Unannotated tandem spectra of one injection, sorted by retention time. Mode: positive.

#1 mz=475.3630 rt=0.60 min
**Dominant [50-100%]** 475.3622, 376.2593
**Minor [0-15%]** 59.0630, 100.1131

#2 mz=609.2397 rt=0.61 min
**Dominant [50-100%]** 195.0363
**Intermediate [15-50%]** 609.2391
**Minor [0-15%]** 116.9683

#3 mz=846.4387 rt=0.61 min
**Dominant [50-100%]** 415.2111
**Intermediate [15-50%]** 432.2373, 846.4382
**Minor [0-15%]** 119.0862, 281.1390

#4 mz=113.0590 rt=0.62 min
**Dominant [50-100%]** 55.0203
**Minor [0-15%]** 113.0580

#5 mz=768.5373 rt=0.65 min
**Dominant [50-100%]** 454.1697, 453.1653
**Intermediate [15-50%]** 376.2560
**Minor [0-15%]** 393.2855

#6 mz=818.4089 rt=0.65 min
**Dominant [50-100%]** 415.2119
**Intermediate [15-50%]** 432.2370, 387.1779
**Minor [0-15%]** 818.3979, 404.2046, 119.0862, 281.1382

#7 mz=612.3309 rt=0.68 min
**Dominant [50-100%]** 198.1286
**Intermediate [15-50%]** 612.3234, 195.0361
**Minor [0-15%]** 196.0401, 237.0850, 438.2076, 552.1272, 532.3911, 594.3039, 181.0988, 116.9699, 437.1874, 552.1686, 91.0559

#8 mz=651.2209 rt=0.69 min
**Dominant [50-100%]** 337.1045
**Intermediate [15-50%]** 237.0835
**Minor [0-15%]** 195.0372, 651.2202

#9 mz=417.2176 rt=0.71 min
**Dominant [50-100%]** 417.2180, 119.0855, 120.0894
**Minor [0-15%]** 121.0922, 135.0804, 136.0828, 237.1167, 297.1327

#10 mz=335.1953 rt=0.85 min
**Dominant [50-100%]** 59.0626
**Intermediate [15-50%]** 256.9630, 317.1850, 318.2512, 317.1679
**Minor [0-15%]** 282.2590, 317.2235, 303.1899, 180.1442, 149.0187, 317.2014, 215.1387, 195.0342, 56.9711

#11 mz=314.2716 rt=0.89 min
**Dominant [50-100%]** 279.2314, 297.2426
**Minor [0-15%]** 261.2213, 243.2103, 183.1374, 121.1016, 149.1324, 81.0712, 95.0861, 133.1015, 67.0557

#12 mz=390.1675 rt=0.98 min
**Dominant [50-100%]** 195.0355, 196.0390
**Intermediate [15-50%]** 372.0618, 116.9660, 355.2480, 355.2819, 117.9714
**Minor [0-15%]** 199.1473, 319.2206, 329.9646, 355.2119, 337.2329, 390.1657, 193.0984, 134.9771, 263.2465, 313.2211, 129.0748, 383.2431, 337.2692, 268.0980, 256.9644, 114.0932, 105.0713

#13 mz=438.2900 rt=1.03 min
**Dominant [50-100%]** 244.2630
**Intermediate [15-50%]** 195.0352
**Minor [0-15%]** 438.2878, 239.1488

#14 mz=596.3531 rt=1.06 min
**Dominant [50-100%]** 596.3462
**Intermediate [15-50%]** 184.0735, 402.1987
**Minor [0-15%]** 163.0777, 535.1769, 402.2334, 195.0372, 369.1329, 535.1900, 149.0585, 281.2144, 498.2488, 370.2387, 221.1241, 163.0934, 124.9981, 476.1541

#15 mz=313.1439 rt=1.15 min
**Dominant [50-100%]** 149.0231, 91.0550
**Intermediate [15-50%]** 253.1462, 205.0888
**Minor [0-15%]** 313.1441, 296.2642, 295.2521, 296.2360, 65.0409, 98.9867, 119.0908

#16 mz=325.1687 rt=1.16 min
**Dominant [50-100%]** 265.1429
**Intermediate [15-50%]** 283.1597
**Minor [0-15%]** 308.2744, 307.2638, 59.0622, 264.3033, 116.9654, 206.1000

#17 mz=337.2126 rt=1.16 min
**Dominant [50-100%]** 337.2112
**Intermediate [15-50%]** 59.0627
**Minor [0-15%]** 216.9513, 319.1900, 279.0950, 256.9611, 291.2062, 161.0912, 139.0812, 238.0885

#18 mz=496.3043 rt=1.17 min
**Dominant [50-100%]** 184.0724
**Intermediate [15-50%]** 100.1122, 185.0758, 186.0772, 397.1990, 263.1247, 478.3152
**Minor [0-15%]** 124.9992, 283.1700, 195.0358, 479.3990, 86.0966

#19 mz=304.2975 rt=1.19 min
**Dominant [50-100%]** 304.2974
**Intermediate [15-50%]** 113.0601
**Minor [0-15%]** 212.2377, 91.0557, 256.2631, 287.1493, 58.0669, 69.0351

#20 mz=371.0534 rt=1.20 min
**Dominant [50-100%]** 371.0573, 195.0351
**Intermediate [15-50%]** 116.9688, 59.0629, 329.0009
**Minor [0-15%]** 268.9447, 311.0084, 268.2593, 210.9164, 286.9657, 159.0128, 353.0541, 329.0173

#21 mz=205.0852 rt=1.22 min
**Dominant [50-100%]** 149.0217
**Intermediate [15-50%]** 121.0299
**Minor [0-15%]** 118.0840, 149.0427, 145.0177, 84.9955, 128.9567

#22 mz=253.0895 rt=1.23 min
**Dominant [50-100%]** 195.0353, 116.9676
**Intermediate [15-50%]** 59.0627
**Minor [0-15%]** 253.0875, 134.9778

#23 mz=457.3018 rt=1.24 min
**Dominant [50-100%]** 59.0613
**Intermediate [15-50%]** 337.2018, 232.9831, 439.3174, 244.2633, 319.2105, 399.2436
**Minor [0-15%]** 397.2232, 421.3084, 397.2584, 396.9838, 299.1570, 291.2062, 252.2011, 355.2031, 293.0456, 184.0732, 277.1774, 396.9997, 337.2227, 314.9864, 293.0274, 234.8904, 98.9776, 195.0301

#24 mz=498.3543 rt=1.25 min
**Dominant [50-100%]** 399.2499
**Intermediate [15-50%]** 498.3528, 299.1599, 304.2822
**Minor [0-15%]** 199.0731, 372.9755, 100.1128, 184.0725

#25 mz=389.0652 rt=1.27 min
**Dominant [50-100%]** 195.0355
**Intermediate [15-50%]** 116.9677, 371.0521
**Minor [0-15%]** 389.0636, 134.9805

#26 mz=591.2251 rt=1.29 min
**Dominant [50-100%]** 195.0353
**Intermediate [15-50%]** 313.3214
**Minor [0-15%]** 532.2452, 116.9683, 531.1554, 533.3474, 531.2468, 574.3888, 427.0168

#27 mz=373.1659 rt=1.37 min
**Dominant [50-100%]** 373.1667
**Intermediate [15-50%]** 313.1536, 271.9449, 355.2627
**Minor [0-15%]** 59.0625, 291.1605, 355.2899, 356.1111, 289.9537, 263.2401, 337.3281, 332.1457, 312.9749, 195.1320, 195.0413

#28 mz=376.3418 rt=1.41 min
**Dominant [50-100%]** 376.3401
**Intermediate [15-50%]** 314.3055, 256.9622
**Minor [0-15%]** 358.3246, 341.3041, 359.3212, 341.2663, 270.2745, 341.2560, 252.2645, 146.1151, 226.2541, 221.1018, 317.1780, 314.3328, 70.0732, 270.2874, 182.1937, 88.0799

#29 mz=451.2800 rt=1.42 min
**Dominant [50-100%]** 451.2804, 330.9494
**Intermediate [15-50%]** 388.3292, 271.1590, 434.2300, 390.9688, 195.0349, 331.1711
**Minor [0-15%]** 193.0964, 407.1505, 391.1859, 382.2961, 59.0640, 194.1022, 434.3407, 391.0980, 184.0702, 195.0431, 100.1095, 289.1770, 95.0864, 193.1209, 100.1202, 349.1958, 310.2612

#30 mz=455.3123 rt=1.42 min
**Dominant [50-100%]** 455.3096
**Intermediate [15-50%]** 228.2333
**Minor [0-15%]** 275.1895, 195.0325, 289.2922, 59.0623, 297.1853, 291.1640, 335.1678, 395.1724, 354.1677, 320.2077, 395.2066

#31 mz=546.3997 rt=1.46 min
**Dominant [50-100%]** 546.3942
**Intermediate [15-50%]** 529.3707, 184.0726
**Minor [0-15%]** 403.2306, 291.2304, 133.0857, 247.2048, 335.2564, 177.1114, 89.0603, 165.0901, 121.0642, 209.1161

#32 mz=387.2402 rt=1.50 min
**Dominant [50-100%]** 267.1620
**Intermediate [15-50%]** 327.1848, 285.1735
**Minor [0-15%]** 345.1944

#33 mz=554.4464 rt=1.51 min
**Dominant [50-100%]** 554.4426
**Intermediate [15-50%]** 496.3385, 184.0728, 326.2363
**Minor [0-15%]** 288.2895, 267.1622, 326.2006, 365.3047, 495.2397, 371.0995, 455.1913, 278.1766, 296.2278, 413.2621, 355.0684, 537.3499, 344.2476, 344.2150, 457.3573

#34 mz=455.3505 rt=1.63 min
**Dominant [50-100%]** 314.2762
**Intermediate [15-50%]** 59.0628
**Minor [0-15%]** 313.2720, 437.2943, 294.1845, 437.2751, 373.2171, 293.1810, 277.1993

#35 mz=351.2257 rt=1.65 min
**Dominant [50-100%]** 351.2283
**Intermediate [15-50%]** 293.1799
**Minor [0-15%]** 310.1713, 334.3088, 309.1691, 105.0714, 333.2877, 315.2601, 81.0698

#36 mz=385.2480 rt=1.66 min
**Dominant [50-100%]** 59.0631
**Intermediate [15-50%]** 289.2932
**Minor [0-15%]** 308.1587, 217.0140, 84.0813, 288.2909

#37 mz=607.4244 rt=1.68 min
**Dominant [50-100%]** 293.1789, 547.4014
**Intermediate [15-50%]** 311.1896
**Minor [0-15%]** 353.2013, 487.2074, 607.4254

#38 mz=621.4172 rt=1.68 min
**Dominant [50-100%]** 367.1937
**Intermediate [15-50%]** 522.3529
**Minor [0-15%]** 184.0732

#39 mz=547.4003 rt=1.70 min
**Dominant [50-100%]** 184.0737, 293.1792
**Intermediate [15-50%]** 185.0768, 487.2058
**Minor [0-15%]** 311.1915, 529.3471, 125.0002

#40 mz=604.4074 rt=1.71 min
**Dominant [50-100%]** 546.3535, 544.3339
**Intermediate [15-50%]** 184.0730
**Minor [0-15%]** 485.2655, 587.4135

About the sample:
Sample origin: Homo sapiens
Sample: strain: HepG2; material: cultured liver cells; method: positive mode QTOF
Data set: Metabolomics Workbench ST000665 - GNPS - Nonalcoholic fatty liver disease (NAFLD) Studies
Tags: Metabolomics Workbench, ST000665, MS analysis
MassIVE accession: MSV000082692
